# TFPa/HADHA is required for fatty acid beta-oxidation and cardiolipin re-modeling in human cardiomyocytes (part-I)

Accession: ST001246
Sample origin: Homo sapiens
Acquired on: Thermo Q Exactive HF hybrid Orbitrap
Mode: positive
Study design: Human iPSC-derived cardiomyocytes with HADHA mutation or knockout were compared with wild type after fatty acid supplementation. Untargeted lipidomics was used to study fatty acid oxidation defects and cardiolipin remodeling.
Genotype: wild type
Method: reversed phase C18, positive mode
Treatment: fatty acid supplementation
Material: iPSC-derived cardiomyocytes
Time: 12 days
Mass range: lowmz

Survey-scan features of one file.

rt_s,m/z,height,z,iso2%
195,219.047,5.2e5,-,-
195,164.930,2.5e5,-,-
195,214.109,1.8e5,-,-
195,420.290,5.5e5,-,-
195,188.055,3.9e5,-,-
195,317.115,3.4e5,-,-
195,288.922,1.9e5,-,-
196,226.951,3.4e5,-,-
196,164.920,2.2e5,-,-
196,265.144,1.7e5,-,-
196,437.345,8.8e5,-,-
196,216.923,4.7e5,-,-
196,435.322,4.0e5,1,-
196,568.378,3.5e5,1,-
196,515.457,3.0e5,1,-
196,691.419,2.7e5,-,-
196,323.196,2.4e5,-,-
196,381.283,2.3e5,-,-
196,336.326,2.0e5,-,-
196,283.274,1.8e5,-,-
196,454.292,1.7e5,-,-
197,366.264,1.8e6,1,3
197,492.405,8.3e5,1,5
197,517.473,3.8e5,1,-
197,429.240,3.4e5,1,-
197,489.441,2.0e5,-,-
197,353.266,1.8e5,-,-
197,505.473,1.9e6,1,6
198,187.062,5.2e5,-,-
198,371.315,2.1e5,-,-
198,156.113,9.5e5,-,-
198,228.105,2.7e5,-,-
198,415.272,2.3e5,-,-
198,225.209,2.3e5,-,-
198,211.193,2.2e5,-,-
199,196.180,1.7e5,-,-
199,138.091,1.9e5,-,-
200,916.410,5.4e5,2,-
200,944.437,3.6e5,1,-
200,195.157,3.3e5,-,-
200,225.601,2.1e6,-,-
200,225.845,2.1e6,-,-
200,893.881,1.7e6,2,-
200,221.345,1.6e6,2,-
200,221.589,1.5e6,-,-
200,225.852,1.3e6,-,-
200,929.406,1.3e6,-,-
200,958.456,1.1e6,1,14
200,221.596,9.3e5,-,-
200,928.410,6.4e5,-,-
200,1000.503,6.1e5,1,-
200,870.345,5.4e5,1,-
200,225.719,5.2e5,-,-
200,943.420,2.8e5,-,-
200,226.102,2.5e5,-,-
200,808.329,2.4e5,-,-
201,547.458,8.4e5,1,-
202,132.138,4.2e5,-,-
202,923.324,2.4e5,-,-
202,515.457,2.1e5,-,-
203,166.098,3.8e5,-,-
203,130.161,3.5e5,-,-
203,196.159,1.9e5,-,-
203,681.495,2.5e5,2,-
203,323.197,2.4e5,-,-
203,211.193,2.4e5,-,-
203,381.298,2.0e5,-,-
203,659.481,3.7e5,2,-
203,135.084,3.7e5,-,-
204,490.425,1.0e6,1,-
204,637.970,1.8e5,-,-
204,131.163,1.4e6,-,-
204,449.337,2.1e5,-,-
205,167.034,1.3e6,1,-
205,450.358,1.3e6,1,-
205,798.587,1.0e6,1,-
205,121.028,6.5e5,-,-
205,471.225,6.2e5,1,31
205,261.148,5.9e5,-,-
205,505.473,5.0e5,-,-
205,422.326,3.9e5,-,-
205,503.457,1.7e6,1,-
205,209.081,1.2e6,1,-
205,191.070,9.0e5,1,-
205,454.293,8.7e5,1,-
205,615.455,4.1e5,2,-
205,481.253,2.6e5,-,-
206,691.418,1.1e6,1,-
206,312.326,2.2e5,-,-
206,190.050,2.2e5,-,-
206,371.315,1.1e6,1,-
206,593.442,3.5e5,2,-
207,571.429,2.9e5,-,-
207,416.373,2.6e5,-,-
207,388.342,2.5e5,-,-
208,368.425,1.1e6,1,-
208,568.192,6.4e5,1,35
208,549.416,2.9e5,2,-
208,360.323,2.8e5,-,-
208,484.436,2.8e5,1,-
208,425.446,2.7e5,-,-
208,658.442,2.2e5,-,-
208,916.410,2.2e5,-,-
208,350.341,2.2e5,-,-
208,899.383,2.0e5,-,-
208,214.110,1.9e5,-,-
208,383.400,1.8e5,-,-
208,527.403,3.0e5,2,-
208,256.821,1.8e5,-,-
208,515.457,1.8e5,1,-
208,196.179,1.7e5,-,-
209,395.313,4.6e5,-,-
209,510.452,4.5e5,1,-
209,132.138,4.5e5,-,-
209,458.420,2.1e5,-,-
209,390.358,1.7e5,-,-
209,505.389,1.9e5,2,-
210,388.394,3.0e5,1,-
210,531.488,6.6e5,1,-
210,216.923,4.5e5,-,-
210,758.533,3.8e5,1,-
210,579.293,2.9e5,1,-
210,342.168,2.1e5,-,-
210,423.308,2.1e5,-,-
210,483.377,1.8e5,-,-
211,381.298,4.9e5,1,-
211,317.115,4.2e5,1,-
211,365.302,2.7e5,-,-
211,211.194,2.6e5,-,-
211,164.921,2.3e5,1,-
211,279.177,1.8e5,-,-
211,465.377,1.7e5,-,-
211,409.379,4.4e5,1,-
212,225.209,2.2e5,-,-
212,461.363,2.8e5,-,-
213,206.894,1.9e5,-,-
213,364.357,1.1e6,1,-
213,198.177,2.6e5,-,-
214,505.473,2.4e5,-,-
214,367.318,1.5e6,1,-
214,571.396,2.6e5,-,-
214,278.893,1.7e5,-,-
214,473.318,1.9e5,-,-
215,810.527,2.5e5,-,-
216,684.497,2.1e6,1,10
216,218.920,1.7e5,-,-
216,334.308,3.5e5,-,-
216,477.392,2.0e5,-,-
217,706.479,5.0e5,1,-
217,455.410,2.6e5,1,-
217,214.070,2.0e5,-,-
217,519.489,1.0e6,1,9
217,129.102,5.9e5,-,-
217,371.240,4.3e5,-,-
217,226.951,4.1e5,-,-
217,350.254,2.9e5,-,-
218,236.168,1.1e6,1,-
218,140.068,4.5e5,-,-
218,550.393,2.4e5,-,-
218,791.483,2.3e5,-,-
218,786.528,2.0e5,-,-
218,360.324,1.2e6,1,-
218,546.407,4.5e5,1,-
218,382.379,4.3e5,-,-
218,152.047,3.1e5,-,-
218,432.238,1.9e5,-,-
218,279.141,1.8e5,-,-
219,476.329,9.1e5,1,-
219,459.302,5.6e5,1,-
219,383.399,4.3e5,1,-
219,504.360,3.6e5,1,-
219,125.107,2.8e5,-,-
219,640.434,2.6e5,1,-
219,774.564,2.2e5,1,-
219,560.422,2.1e5,1,-
219,660.497,3.7e5,1,-
220,518.476,3.2e5,-,-
220,164.930,2.7e5,-,-
220,702.214,1.4e6,1,47
220,196.180,2.0e5,-,-
221,461.363,1.4e6,1,-
221,506.420,7.0e5,1,-
221,548.468,5.5e5,1,-
221,483.344,4.9e5,1,-
221,562.483,2.8e5,-,-
221,337.274,1.8e5,-,-
221,533.504,9.5e5,1,10
223,517.473,9.0e5,-,-
223,429.240,2.6e5,1,-
223,691.418,2.3e5,1,-
225,901.345,8.4e5,1,20
225,918.372,7.5e5,1,29
225,946.403,5.3e5,1,24
225,988.450,4.6e5,1,20
225,1002.466,1.9e5,1,-
225,214.070,1.8e5,-,-
226,923.327,5.8e5,1,32
226,612.405,2.3e5,1,-
226,710.533,5.2e5,1,-
227,214.109,2.0e5,-,-
